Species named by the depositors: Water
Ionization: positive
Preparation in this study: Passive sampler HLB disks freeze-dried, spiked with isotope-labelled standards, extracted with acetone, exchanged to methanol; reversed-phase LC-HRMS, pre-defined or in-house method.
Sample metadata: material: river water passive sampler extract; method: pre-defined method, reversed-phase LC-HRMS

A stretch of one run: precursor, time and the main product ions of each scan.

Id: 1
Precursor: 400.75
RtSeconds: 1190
mz: [283.2632, 385.2887, 89.0582, 164.9205, 391.2386, 133.0818, 311.2885, 239.1514, 386.2952, 109.0995, 392.2472, 388.0796, 311.3009, 399.1698, 327.0776, 180.8946, 385.2612, 284.2706, 399.2175, 142.9355]
ab: [100, 90, 72, 63, 61, 48, 37, 37, 31, 27, 26, 25, 22, 22, 22, 21, 21, 21, 20, 19]

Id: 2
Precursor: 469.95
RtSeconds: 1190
mz: [164.9169, 283.1734, 89.0582, 445.2884, 133.0850, 459.1726, 443.1936, 180.8927, 457.3305, 443.2083, 177.1120, 461.1661, 448.2646]
ab: [100, 68, 65, 61, 60, 52, 41, 39, 39, 38, 27, 21, 21]

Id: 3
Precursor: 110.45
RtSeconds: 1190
mz: [58.0641, 55.0534, 67.0530, 62.9285, 91.0524, 65.0372, 77.0381, 59.0718, 79.0521, 80.9720, 51.0219, 93.0417, 81.0681, 69.0681, 57.0682, 64.9251, 53.0369, 69.0436, 59.0675, 83.0851, 55.0159, 57.0322, 66.0338, 69.0716, 70.0621, 93.0376, 83.0812, 50.0142]
ab: [100, 66, 52, 38, 35, 33, 33, 29, 27, 18, 16, 15, 11, 10, 10, 9, 9, 8, 8, 7, 7, 7, 6, 6, 5, 5, 5, 5]

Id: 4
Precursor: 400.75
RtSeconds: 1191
mz: [385.2915, 283.2608, 133.0834, 89.0595, 164.9169, 391.2414, 239.1449, 311.2934, 386.2896, 180.8908, 177.1101, 327.0751, 399.1866, 186.9063, 388.0796, 195.1166]
ab: [100, 74, 61, 60, 59, 57, 44, 23, 21, 19, 18, 17, 17, 16, 16, 16]

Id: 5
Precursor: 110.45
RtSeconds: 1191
mz: [58.0641, 55.0523, 67.0530, 62.9273, 65.0372, 77.0381, 91.0538, 79.0533, 59.0718, 80.9720, 51.0219, 93.0430, 80.9746, 64.9251, 53.0369, 81.0693, 55.0169, 69.0681, 77.0418, 81.0655, 69.0436, 57.0682, 66.0327, 103.9505, 98.9819, 83.0838, 69.0658, 103.9534]
ab: [100, 56, 50, 43, 32, 30, 29, 28, 23, 20, 19, 18, 13, 10, 9, 9, 9, 8, 8, 8, 7, 7, 6, 6, 6, 5, 5, 5]

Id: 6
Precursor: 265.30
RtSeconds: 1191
mz: [158.1534, 57.0693, 102.0911, 71.0834, 256.2607, 159.1560, 60.0425, 256.2562, 256.2966, 55.0513, 88.0740, 88.0779, 55.0544, 88.0713, 83.0825, 60.0457, 69.0692, 257.2617, 83.0800, 214.2144, 117.0684, 255.1764, 109.0995, 81.0655, 116.1044, 91.0524, 105.0670, 95.0839]
ab: [100, 42, 19, 18, 15, 9, 8, 7, 4, 4, 4, 4, 4, 4, 4, 3, 3, 3, 3, 3, 3, 3, 3, 2, 2, 2, 2, 2]

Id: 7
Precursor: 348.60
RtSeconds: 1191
mz: [327.0751, 327.0801, 210.1106, 210.1147, 304.2598, 164.9169, 304.2647, 328.0761, 335.1212, 328.0838, 153.0700, 324.3187, 57.0682, 340.3531, 341.2680, 192.0948, 203.0530, 332.3311, 304.2721, 326.9608, 211.1088, 251.0447, 324.3288, 88.0740, 233.0321, 215.0226, 164.9296, 326.9659]
ab: [100, 86, 70, 52, 35, 31, 30, 27, 23, 21, 20, 19, 19, 18, 18, 18, 18, 17, 15, 15, 15, 15, 15, 14, 14, 13, 13, 13]

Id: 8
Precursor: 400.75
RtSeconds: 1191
mz: [385.2915, 283.2608, 391.2441, 133.0834, 164.9187, 239.1492, 399.1782, 89.0582, 386.3062, 386.2924, 311.2934, 180.8889, 372.3546, 385.2309, 287.1250, 388.0851, 327.0801, 284.2611, 195.1225, 177.1120, 186.9063]
ab: [100, 69, 46, 44, 37, 31, 27, 27, 25, 25, 22, 19, 16, 15, 15, 15, 14, 14, 13, 13, 13]

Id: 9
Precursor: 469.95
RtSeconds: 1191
mz: [164.9151, 445.2973, 459.1786, 133.0834, 283.1781, 443.2083, 446.2961, 457.3064, 89.0582, 180.8889, 459.1606, 448.2675, 443.3265, 177.1083, 306.8438]
ab: [100, 99, 79, 73, 57, 56, 46, 42, 40, 39, 37, 34, 32, 32, 29]

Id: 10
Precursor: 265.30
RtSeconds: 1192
mz: [158.1517, 57.0693, 102.0897, 71.0846, 159.1542, 256.2652, 60.0446, 60.0414, 256.2607, 256.2697, 88.0740, 55.0523, 69.0669, 81.0693, 214.2144, 83.0838, 214.2185]
ab: [100, 45, 21, 12, 11, 8, 6, 6, 6, 5, 4, 3, 3, 2, 2, 2, 2]

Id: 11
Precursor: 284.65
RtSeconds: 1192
mz: [89.0582, 55.0534, 57.0682, 201.0436, 133.0850, 133.0818, 83.0825, 69.0669, 69.0692, 97.1026, 95.0839, 282.2765, 67.0507, 57.0714, 149.0208, 121.0972, 279.1014, 71.0834, 282.2835, 95.0866, 107.0868, 164.9169, 109.0980, 55.0554, 279.0944, 279.0897, 81.0668, 107.0839]
ab: [100, 53, 51, 44, 41, 41, 33, 33, 33, 32, 29, 28, 27, 26, 24, 24, 23, 21, 21, 20, 20, 20, 19, 19, 19, 19, 19, 19]

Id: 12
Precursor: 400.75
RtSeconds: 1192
mz: [385.2915, 283.2632, 164.9223, 283.2585, 391.2469, 164.9169, 385.3080, 391.2386, 386.2896, 386.2951, 283.2726, 391.2303, 164.9259, 164.9115, 184.8889, 388.0879, 180.9022, 385.2667, 186.9063, 383.3183, 391.2580, 89.0582, 311.2934, 284.2682, 377.2220, 399.1838, 133.0834, 95.0825]
ab: [100, 49, 40, 32, 30, 29, 24, 24, 23, 20, 17, 17, 16, 15, 14, 14, 14, 13, 13, 13, 13, 12, 12, 12, 12, 12, 11, 11]

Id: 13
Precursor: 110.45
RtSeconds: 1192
mz: [58.0641, 55.0523, 67.0530, 65.0372, 62.9273, 91.0538, 77.0381, 91.0511, 79.0533, 59.0718, 51.0209, 80.9720, 93.0430, 81.0693, 81.0668, 64.9263, 53.0369, 69.0669, 66.0315, 93.0471, 83.0838, 57.0682, 93.0390, 55.0159, 62.9641, 103.9548, 50.0152, 69.0459]
ab: [100, 63, 58, 37, 36, 34, 34, 32, 29, 22, 19, 15, 14, 10, 9, 9, 8, 7, 7, 7, 7, 7, 6, 6, 6, 6, 6, 5]

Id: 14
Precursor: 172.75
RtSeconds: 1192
mz: [67.0530, 55.0534, 109.0995, 79.0521, 81.0706, 81.0681, 91.0524, 77.0369, 83.0838, 93.0674, 69.0681, 95.0839, 57.0693, 57.0671, 62.9273, 65.0383, 107.0839, 95.0866, 105.0670, 135.0404, 57.0311, 70.0633, 59.0480, 107.0462, 64.9251, 135.0795, 89.0595, 97.0999]
ab: [100, 68, 27, 20, 15, 15, 15, 12, 11, 11, 10, 9, 9, 8, 8, 8, 7, 6, 6, 6, 6, 5, 5, 5, 5, 5, 5, 4]

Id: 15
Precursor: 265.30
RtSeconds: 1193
mz: [158.1517, 57.0682, 102.0897, 71.0834, 60.0435, 159.1578, 256.2629, 88.0740, 256.2966, 214.2123]
ab: [100, 42, 15, 10, 8, 7, 4, 3, 2, 2]

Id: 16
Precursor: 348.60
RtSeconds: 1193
mz: [327.0751, 210.1106, 210.1065, 327.0700, 341.2602, 304.2549, 164.9205, 343.2209, 304.2598, 98.9805, 328.0863, 203.0490, 304.2647, 328.0812, 340.3557, 164.9151, 324.3288, 324.3237, 88.0740, 210.1228, 328.0736, 203.0450, 57.0671, 192.0948, 335.2343, 343.2131, 166.0763, 326.9634]
ab: [100, 71, 57, 49, 32, 30, 29, 25, 24, 24, 24, 23, 23, 22, 21, 21, 20, 20, 19, 19, 19, 18, 17, 17, 16, 16, 16, 15]

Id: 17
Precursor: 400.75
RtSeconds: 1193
mz: [385.2887, 385.2970, 385.2832, 283.2632, 89.0569, 164.9205, 385.3052, 164.9169, 386.3007, 391.2386, 133.0850, 391.2469, 386.2924, 391.2525, 239.1492, 186.9101, 391.2330, 391.2580, 180.8908, 239.1427, 311.2959, 385.2364, 377.2247, 386.2841, 385.2309, 399.2034, 177.1101, 164.9277]
ab: [100, 88, 62, 58, 48, 38, 37, 37, 34, 32, 27, 25, 24, 22, 22, 21, 20, 20, 19, 19, 18, 17, 17, 17, 16, 16, 15, 14]

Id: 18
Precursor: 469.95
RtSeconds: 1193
mz: [445.2914, 164.9187, 459.1756, 133.0818, 283.1711, 443.2054, 443.1935, 180.8927, 184.8870, 443.3295, 89.0569, 448.2675, 457.3245, 439.2717, 446.2872]
ab: [100, 86, 66, 59, 57, 52, 50, 48, 43, 41, 41, 40, 37, 36, 35]

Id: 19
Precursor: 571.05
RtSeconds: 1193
mz: [133.0850, 89.0595, 177.1064, 531.2405, 327.1970, 371.2259, 531.2632, 164.9205, 517.3611, 561.4017, 527.3005, 515.2559, 415.2480, 415.2622, 513.3426, 547.2297, 559.2949, 533.3328, 306.8487, 535.2310, 180.8889]
ab: [100, 83, 43, 42, 31, 29, 27, 24, 20, 19, 17, 17, 16, 15, 15, 15, 15, 14, 14, 14, 14]

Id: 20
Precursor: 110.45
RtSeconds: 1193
mz: [58.0640, 55.0533, 67.0530, 62.9273, 91.0524, 59.0717, 65.0371, 77.0368, 79.0533, 80.9720, 51.0209, 93.0430, 64.9262, 69.0669, 81.0667, 69.0424, 81.0693, 93.0457, 57.0671, 53.0369, 66.0315, 83.0838, 57.0692, 62.9629, 77.0418, 57.0311, 51.0189, 103.9533]
ab: [100, 48, 44, 36, 33, 32, 30, 26, 24, 21, 17, 15, 13, 12, 10, 10, 10, 9, 9, 8, 7, 7, 7, 7, 6, 6, 6, 6]

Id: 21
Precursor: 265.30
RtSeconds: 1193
mz: [158.1534, 57.0692, 102.0896, 71.0845, 159.1559, 60.0424, 88.0739, 214.2142]
ab: [100, 37, 17, 9, 7, 6, 2, 2]

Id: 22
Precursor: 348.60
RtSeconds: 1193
mz: [210.1044, 327.0749, 164.9204, 91.0524, 341.2652, 98.9818, 341.2782, 324.3235, 326.9632, 343.2234, 95.0838, 203.0489, 192.0967, 335.1288, 328.0810, 166.0762, 304.2499, 186.9081, 153.0681, 187.1078, 57.0703, 340.3478, 215.0225, 73.0437]
ab: [100, 99, 35, 34, 32, 31, 30, 30, 24, 24, 23, 23, 22, 22, 20, 19, 19, 19, 19, 17, 17, 17, 16, 15]

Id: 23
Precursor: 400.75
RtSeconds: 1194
mz: [385.2913, 283.2654, 391.2439, 164.9168, 386.2867, 385.3133, 89.0582, 186.9081, 327.0724, 133.0817, 180.8907, 239.1447, 184.8869, 399.1779, 399.2116, 109.1009, 377.2299, 385.2637]
ab: [100, 45, 35, 34, 28, 24, 18, 16, 15, 14, 12, 11, 11, 11, 11, 10, 10, 9]

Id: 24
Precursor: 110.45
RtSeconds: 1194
mz: [58.0640, 55.0533, 67.0530, 62.9273, 91.0524, 77.0368, 59.0717, 65.0371, 79.0546, 79.0521, 80.9720, 51.0219, 93.0430, 64.9251, 69.0692, 81.0680, 53.0369, 57.0692, 66.0327, 69.0435, 83.0838, 55.0158, 57.0321, 80.0487, 57.0660, 103.9533, 55.0179, 62.9596]
ab: [100, 57, 44, 36, 35, 28, 27, 27, 27, 26, 23, 17, 14, 12, 11, 11, 11, 10, 8, 7, 6, 6, 5, 5, 5, 5, 4, 4]

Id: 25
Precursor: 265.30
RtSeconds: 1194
mz: [158.1534, 57.0682, 102.0896, 71.0834, 159.1559, 60.0424, 214.2142, 88.0739]
ab: [100, 45, 21, 9, 8, 7, 3, 2]

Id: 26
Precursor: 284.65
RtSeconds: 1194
mz: [89.0582, 201.0455, 57.0671, 57.0692, 133.0849, 279.0942, 133.0817, 149.0190, 201.0395, 279.0872, 55.0523, 149.0224, 71.0869, 135.1153, 164.9186, 69.0692, 95.0838, 109.0994, 121.0986, 67.0518, 83.0863, 81.0655, 55.0554, 69.0669, 83.0825, 81.0693, 267.0002, 91.0510]
ab: [100, 46, 39, 33, 33, 32, 31, 30, 30, 30, 27, 27, 27, 27, 26, 25, 25, 24, 22, 21, 20, 20, 18, 18, 18, 18, 17, 17]

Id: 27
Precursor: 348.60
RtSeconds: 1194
mz: [210.1105, 327.0774, 327.0724, 341.2652, 341.2574, 192.0986, 203.0509, 324.3286, 164.9186, 328.0836, 341.2704, 187.1135, 343.2234, 324.3185, 327.0901, 98.9790, 164.9150, 331.2084, 187.1097, 326.9657, 328.0912, 328.0734, 57.0682, 340.3582, 334.2273, 340.3504, 164.9222, 343.2181]
ab: [100, 93, 77, 50, 46, 41, 41, 39, 38, 37, 37, 35, 30, 27, 27, 27, 26, 25, 24, 23, 23, 23, 22, 22, 22, 21, 21, 19]

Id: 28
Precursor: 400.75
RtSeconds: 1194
mz: [385.2913, 283.2654, 391.2411, 164.9168, 386.2949, 133.0817, 89.0568, 399.1751, 311.2908, 239.1447, 393.2012, 180.8926, 385.2334, 284.2586, 387.2971]
ab: [100, 42, 26, 25, 24, 22, 21, 18, 17, 17, 16, 15, 14, 12, 11]

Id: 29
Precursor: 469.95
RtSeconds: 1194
mz: [445.2911, 164.9204, 89.0595, 459.1753, 283.1709, 133.0817, 443.2081, 180.8907, 177.1100, 443.1963, 447.2899, 443.3322, 446.2959, 457.3182]
ab: [100, 98, 97, 82, 81, 77, 70, 55, 52, 51, 48, 38, 37, 36]

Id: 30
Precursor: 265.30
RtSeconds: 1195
mz: [158.1535, 57.0693, 102.0897, 71.0846, 60.0425, 159.1561, 88.0740, 214.2124]
ab: [100, 37, 15, 8, 7, 6, 2, 2]

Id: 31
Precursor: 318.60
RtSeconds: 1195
mz: [165.0450, 312.3273, 165.0486, 312.3571, 312.3223, 98.9819, 312.3620, 98.9847, 312.3372, 161.0941, 165.0541, 135.0437, 161.0906, 315.1744, 109.0966, 154.1191, 89.0583, 109.1010, 311.1648, 155.1054, 135.0404, 313.3279, 57.0672, 303.1493, 215.0227, 315.1844, 166.0475, 313.3329]
ab: [100, 90, 81, 74, 65, 49, 47, 38, 37, 31, 30, 28, 27, 26, 26, 25, 25, 24, 24, 23, 23, 22, 21, 21, 18, 18, 17, 17]

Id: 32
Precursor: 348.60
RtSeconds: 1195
mz: [210.1066, 210.1107, 327.0778, 341.2656, 164.9152, 187.1118, 164.9188, 328.0814, 192.0989, 340.3533, 324.3315, 326.9661, 341.2733, 324.3188, 153.0701, 340.3585, 192.0950, 187.1080, 335.1266, 329.2444, 324.3264, 164.9224, 342.2673, 98.9819, 81.0694, 91.0525, 343.2289, 341.2785]
ab: [100, 92, 87, 44, 37, 33, 31, 29, 28, 27, 27, 26, 26, 25, 25, 24, 24, 24, 24, 23, 23, 23, 22, 22, 22, 21, 21, 20]

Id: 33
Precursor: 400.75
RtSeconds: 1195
mz: [385.2945, 133.0851, 283.2586, 164.9188, 239.1450, 386.2926, 391.2388, 89.0583, 180.8928, 399.1756, 393.1933, 284.2613, 383.3103, 393.2796, 393.2350, 377.2276, 186.9102, 177.1121]
ab: [100, 35, 28, 25, 20, 19, 19, 13, 13, 12, 11, 9, 9, 9, 9, 9, 9, 8]

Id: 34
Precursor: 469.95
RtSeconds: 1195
mz: [445.2916, 445.2975, 164.9206, 445.2827, 164.9170, 459.1758, 443.2086, 443.1967, 180.8928, 283.1783, 459.1969, 283.1712, 89.0583, 460.1871, 133.0867, 443.1909, 446.2993, 149.0209, 133.0835, 186.9122, 306.8538, 467.3185, 85.1011, 457.3247, 89.0556, 184.8871]
ab: [100, 98, 83, 75, 68, 63, 52, 45, 38, 38, 37, 35, 35, 31, 30, 30, 28, 28, 28, 28, 27, 27, 27, 26, 26, 26]

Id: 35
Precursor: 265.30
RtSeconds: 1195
mz: [158.1535, 57.0693, 102.0897, 71.0846, 60.0436, 159.1579, 88.0753]
ab: [100, 41, 17, 9, 7, 6, 2]

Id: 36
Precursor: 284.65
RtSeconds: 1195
mz: [89.0583, 201.0437, 279.0992, 57.0682, 279.0945, 201.0477, 69.0681, 89.0543, 164.9206, 135.0796, 55.0523, 81.0706, 164.9170, 69.0705, 109.0995, 95.0839, 81.0681, 71.0846, 250.9692, 133.0835, 71.0823, 67.0530, 105.0685, 147.1197, 69.0658, 282.2766, 57.0704, 279.0804]
ab: [100, 91, 88, 85, 74, 67, 60, 57, 55, 55, 52, 52, 51, 50, 48, 43, 42, 40, 40, 39, 39, 38, 38, 37, 37, 37, 37, 36]

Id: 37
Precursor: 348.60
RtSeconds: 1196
mz: [210.1066, 327.0804, 341.2682, 187.1099, 98.9833, 164.9188, 324.3264, 328.0840, 192.0969, 342.3686, 332.3312, 326.9686, 88.0727, 89.0609, 340.3559, 342.2673, 57.0682, 215.0248, 335.1214, 203.0511, 211.1110]
ab: [100, 98, 40, 36, 32, 31, 26, 23, 23, 22, 21, 20, 19, 19, 18, 16, 16, 16, 16, 15, 15]

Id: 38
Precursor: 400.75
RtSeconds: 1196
mz: [385.2945, 283.2657, 164.9170, 239.1472, 133.0835, 386.2953, 89.0569, 391.2472, 311.2986, 377.2195, 180.8928, 327.0753, 399.2008, 393.2044, 57.0672]
ab: [100, 44, 38, 32, 28, 20, 20, 19, 17, 16, 14, 12, 12, 12, 11]

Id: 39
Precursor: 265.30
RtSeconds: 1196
mz: [158.1534, 57.0682, 102.0897, 71.0846, 159.1560, 60.0435, 88.0753, 214.2143]
ab: [100, 39, 18, 10, 8, 7, 2, 2]

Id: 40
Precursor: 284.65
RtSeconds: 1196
mz: [201.0456, 89.0569, 279.0920, 89.0595, 57.0693, 57.0661, 89.0622, 69.0669, 164.9187, 55.0533, 81.0668, 55.0513, 121.0971, 201.0535, 121.1018, 164.9241, 69.0704, 267.0003, 67.0530, 279.1013, 258.2781, 95.0880, 71.0834, 119.0834, 149.0174, 71.0858, 149.0276, 95.0811]
ab: [100, 98, 86, 70, 67, 64, 59, 54, 52, 50, 49, 44, 43, 41, 41, 40, 39, 38, 38, 37, 37, 37, 36, 35, 35, 35, 35, 34]

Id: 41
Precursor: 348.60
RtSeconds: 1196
mz: [210.1085, 327.0776, 327.0852, 187.1098, 341.2628, 341.2705, 341.2550, 164.9187, 328.0761, 324.3237, 192.0948, 210.1207, 310.3480, 328.0812, 331.2060, 326.9684, 98.9805, 340.3531, 164.9151, 158.0952, 327.0928, 327.0623, 184.8870, 203.0490, 324.3161, 335.1263, 340.3635, 342.2671]
ab: [100, 65, 44, 40, 36, 32, 30, 27, 25, 24, 22, 21, 18, 17, 17, 17, 17, 16, 16, 16, 16, 16, 15, 15, 15, 15, 15, 15]

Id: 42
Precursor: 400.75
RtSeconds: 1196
mz: [385.2942, 385.2887, 164.9205, 283.2584, 311.2934, 283.2632, 283.2679, 391.2441, 386.3006, 89.0582, 386.2951, 391.2497, 133.0850, 386.2896, 385.2694, 164.9241, 239.1427, 399.1809, 391.2330, 385.2446, 386.3061, 283.2726, 392.2471, 399.1725, 391.2941, 311.3058, 377.2192, 180.8889]
ab: [100, 96, 38, 33, 33, 33, 31, 28, 27, 25, 24, 24, 23, 23, 21, 21, 20, 19, 18, 16, 16, 16, 16, 15, 15, 14, 14, 14]

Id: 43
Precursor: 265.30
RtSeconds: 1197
mz: [158.1534, 57.0693, 102.0897, 71.0846, 60.0435, 159.1542, 88.0740]
ab: [100, 45, 17, 9, 6, 6, 2]

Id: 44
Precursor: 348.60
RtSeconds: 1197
mz: [210.1105, 327.0801, 210.1044, 327.0750, 187.1078, 341.2628, 164.9151, 341.2705, 328.0863, 192.1007, 192.0968, 98.9847, 327.0903, 98.9805, 153.0665, 340.3505, 109.0965, 186.9101, 324.3237, 57.0682, 328.0761, 341.2550, 192.0909, 164.9223, 335.1263, 91.0524, 164.9187, 324.3186]
ab: [100, 83, 80, 78, 48, 45, 37, 37, 35, 35, 28, 28, 25, 23, 23, 22, 21, 20, 20, 20, 19, 19, 18, 18, 18, 18, 18, 18]

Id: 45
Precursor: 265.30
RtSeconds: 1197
mz: [158.1535, 57.0693, 102.0912, 71.0846, 159.1561, 60.0436, 88.0740, 214.2145]
ab: [100, 48, 17, 9, 6, 6, 2, 2]

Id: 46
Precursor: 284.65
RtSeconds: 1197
mz: [201.0437, 57.0693, 279.0945, 201.0397, 57.0672, 89.0583, 164.9188, 201.0497, 258.2806, 89.0556, 95.0853, 55.0534, 279.0898, 266.9982, 69.0646, 250.9692, 109.1010, 164.9134, 107.0840, 281.0915, 133.0980, 95.0826, 149.0243, 98.9833, 69.0670, 121.0972, 83.0813, 164.9278]
ab: [100, 87, 85, 85, 83, 81, 80, 74, 68, 68, 67, 61, 61, 60, 59, 53, 51, 51, 50, 49, 49, 47, 47, 47, 45, 44, 44, 42]

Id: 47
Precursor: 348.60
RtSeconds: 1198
mz: [210.1107, 327.0727, 327.0778, 327.0829, 341.2682, 187.1099, 164.9152, 341.2733, 98.9833, 164.9206, 341.2604, 187.1137, 192.0969, 341.2552, 324.3340, 328.0865, 328.0738, 164.9242, 203.0511, 328.0789, 342.2647, 324.3239, 340.3559, 89.0583, 327.0930, 335.1240, 203.0551, 213.1269]
ab: [100, 88, 85, 79, 61, 52, 44, 43, 41, 41, 35, 35, 31, 30, 30, 28, 28, 27, 27, 26, 26, 24, 24, 24, 22, 21, 21, 20]

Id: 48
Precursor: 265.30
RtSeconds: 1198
mz: [158.1535, 57.0693, 102.0897, 71.0846, 159.1561, 60.0436, 88.0753]
ab: [100, 38, 16, 7, 6, 6, 2]

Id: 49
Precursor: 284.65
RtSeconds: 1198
mz: [201.0437, 279.0875, 121.0988, 279.0945, 57.0682, 282.2200, 164.9170, 57.0725, 89.0583, 109.0981, 266.9959, 164.9224, 81.0681, 258.2851, 134.0943, 119.0835, 119.0851, 164.9134, 267.0005, 250.9648, 164.9278, 55.0503, 282.2247, 107.0840, 85.0998, 250.9692, 93.0675, 145.0987]
ab: [100, 76, 72, 71, 69, 56, 54, 52, 52, 51, 48, 46, 43, 42, 41, 39, 39, 39, 39, 38, 36, 36, 36, 35, 33, 32, 32, 32]

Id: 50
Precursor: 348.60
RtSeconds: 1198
mz: [210.1107, 327.0753, 341.2630, 187.1080, 328.0890, 328.0763, 164.9188, 340.3508, 342.3712, 203.0511, 192.0989, 324.3264, 326.9610, 69.0681, 335.1214, 186.9102, 98.9833, 329.2113, 73.0449, 342.2699]
ab: [100, 84, 53, 37, 33, 28, 27, 24, 23, 23, 22, 20, 20, 18, 17, 17, 16, 16, 16, 16]

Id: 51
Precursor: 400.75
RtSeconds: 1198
mz: [385.2945, 311.2961, 386.2926, 283.2610, 391.2388, 391.2499, 391.2444, 283.2681, 89.0583, 312.2950, 391.2333, 164.9224, 386.3036, 164.9188, 312.3000, 133.0835, 89.0556, 391.2277, 377.2167, 393.2044, 133.0867, 391.2583, 239.1450, 399.1756, 377.2249, 385.2669, 327.0778, 184.8890]
ab: [100, 60, 36, 32, 24, 24, 23, 22, 22, 20, 20, 19, 19, 17, 17, 15, 15, 14, 12, 12, 12, 12, 12, 11, 10, 10, 10, 10]
